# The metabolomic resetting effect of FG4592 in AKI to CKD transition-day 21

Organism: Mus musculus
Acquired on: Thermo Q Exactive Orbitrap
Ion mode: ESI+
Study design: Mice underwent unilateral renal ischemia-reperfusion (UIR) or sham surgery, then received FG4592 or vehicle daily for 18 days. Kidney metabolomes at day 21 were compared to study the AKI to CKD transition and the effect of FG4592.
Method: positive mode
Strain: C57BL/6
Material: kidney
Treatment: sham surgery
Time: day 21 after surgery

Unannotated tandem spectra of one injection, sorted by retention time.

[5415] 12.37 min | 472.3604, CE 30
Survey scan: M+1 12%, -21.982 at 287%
{"x": [86.061,184.073,361.191,472.361], "abundance": [1,1,2,100]}

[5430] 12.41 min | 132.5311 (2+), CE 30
{"x": [86.097,88.005,89.002,97.010,98.008,99.512,100.510,106.015,108.518,109.515], "abundance": [96,49,37,100,79,49,42,15,27,26]}

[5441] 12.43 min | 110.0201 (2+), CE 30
{"x": [77.999,86.007,87.004,87.506,88.005,96.010,97.010,98.512,113.964,131.974], "abundance": [3,3,100,5,4,35,9,16,27,18]}

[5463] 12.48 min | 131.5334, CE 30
{"x": [86.097,87.004,88.005,89.002,96.010,97.010,98.008,106.015,111.020,115.964], "abundance": [58,39,52,15,12,100,25,15,9,12]}

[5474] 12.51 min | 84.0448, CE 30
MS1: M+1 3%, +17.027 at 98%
{"x": [56.050,84.045], "abundance": [18,100]}

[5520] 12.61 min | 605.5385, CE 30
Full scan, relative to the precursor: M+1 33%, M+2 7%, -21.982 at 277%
{"x": [296.226,605.540], "abundance": [1,100]}

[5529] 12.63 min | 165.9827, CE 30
{"x": [120.081,121.084,131.049,142.967,149.060,165.983], "abundance": [100,3,4,27,2,6]}

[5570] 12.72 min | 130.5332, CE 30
{"x": [84.045,85.048,87.004,88.005,96.010,97.010,106.015,111.020,113.964,115.964], "abundance": [100,5,77,30,22,53,8,5,13,7]}

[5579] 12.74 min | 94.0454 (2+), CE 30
{"x": [53.039,53.998,54.035,67.055,71.030,71.530,80.035,82.538,91.055,105.045], "abundance": [30,16,45,25,100,19,65,32,64,16]}

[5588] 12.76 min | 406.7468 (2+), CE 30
{"x": [57.071,86.097,95.086,175.119,184.073,253.194,264.268,335.167,478.329,479.331], "abundance": [8,32,8,17,100,22,12,32,36,9]}

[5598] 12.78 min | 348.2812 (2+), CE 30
{"x": [62.061,81.070,102.092,123.117,255.232,302.196,312.289,313.293,348.281,512.395], "abundance": [20,14,100,54,38,32,57,11,12,16]}

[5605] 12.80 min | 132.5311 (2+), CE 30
{"x": [86.097,88.005,89.002,97.010,98.008,99.512,100.510,106.015,108.518,109.515], "abundance": [65,56,47,100,87,51,46,16,34,25]}

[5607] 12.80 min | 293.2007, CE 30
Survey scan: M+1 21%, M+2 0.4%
{"x": [221.106,293.201], "abundance": [3,100]}

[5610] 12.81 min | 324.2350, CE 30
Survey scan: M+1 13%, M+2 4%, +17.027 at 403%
{"x": [135.080,136.084,284.295,324.235], "abundance": [100,5,2,4]}

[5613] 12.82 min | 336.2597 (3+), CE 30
{"x": [81.070,85.065,95.086,123.117,202.107,283.263,302.196,312.253,312.754,340.321], "abundance": [32,16,24,72,100,41,27,61,19,51]}

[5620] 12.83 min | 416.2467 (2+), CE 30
{"x": [86.097,95.086,119.086,184.073,185.077,313.274,602.412,620.425,648.422,649.420], "abundance": [9,3,4,100,6,4,3,4,14,5]}

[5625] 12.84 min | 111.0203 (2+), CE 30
{"x": [69.070,87.004,88.005,88.503,96.010,97.010,98.512,113.964,115.964,131.974], "abundance": [20,100,21,14,36,35,15,29,8,20]}

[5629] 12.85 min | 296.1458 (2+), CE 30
{"x": [57.071,71.086,81.070,95.086,183.091,184.099,197.107,256.003,256.263,330.040], "abundance": [56,51,28,31,69,43,100,49,83,41]}

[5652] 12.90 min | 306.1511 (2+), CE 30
{"x": [57.071,71.086,81.070,92.671,92.677,130.159,177.127,178.130,287.304,289.217], "abundance": [3,4,3,4,8,43,100,3,3,10]}

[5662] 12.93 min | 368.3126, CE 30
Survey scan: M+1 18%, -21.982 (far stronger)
{"x": [368.216,368.313,368.409], "abundance": [1,100,1]}

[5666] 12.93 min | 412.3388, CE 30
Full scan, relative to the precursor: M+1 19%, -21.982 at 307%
{"x": [184.073,412.339], "abundance": [2,100]}

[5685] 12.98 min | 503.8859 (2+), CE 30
{"x": [81.070,102.092,123.117,184.073,202.107,283.263,284.186,340.321,341.325,585.376], "abundance": [11,100,30,11,24,15,14,73,16,16]}

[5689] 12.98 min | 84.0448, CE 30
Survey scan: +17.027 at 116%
{"x": [56.050,57.034,84.045], "abundance": [16,1,100]}

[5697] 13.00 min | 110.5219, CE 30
{"x": [55.055,68.050,69.071,77.999,87.004,88.005,94.012,96.010,97.010,106.015], "abundance": [2,3,9,4,100,15,2,33,29,4]}

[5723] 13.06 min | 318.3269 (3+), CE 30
{"x": [71.086,85.102,88.076,95.086,106.086,107.090,240.099,314.029,318.328,332.041], "abundance": [6,4,8,3,29,9,5,5,100,4]}

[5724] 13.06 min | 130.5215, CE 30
{"x": [84.045,85.048,87.004,88.005,96.010,97.010,106.015,111.020,113.964,115.964], "abundance": [100,6,73,40,23,68,10,8,15,8]}

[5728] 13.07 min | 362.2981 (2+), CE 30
{"x": [57.071,85.065,123.117,184.133,202.107,283.263,302.196,312.253,312.755,340.321], "abundance": [32,32,51,31,73,85,26,100,40,94]}

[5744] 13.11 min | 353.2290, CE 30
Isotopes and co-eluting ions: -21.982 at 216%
{"x": [57.071,81.070,184.073,256.002,312.326,325.228,335.306,353.229], "abundance": [1,1,1,1,1,1,1,100]}

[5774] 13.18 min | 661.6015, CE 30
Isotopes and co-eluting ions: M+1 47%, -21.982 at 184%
{"x": [184.073,661.603], "abundance": [2,100]}

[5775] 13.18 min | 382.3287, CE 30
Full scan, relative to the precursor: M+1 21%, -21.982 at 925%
{"x": [184.073,336.894,382.329], "abundance": [2,1,100]}
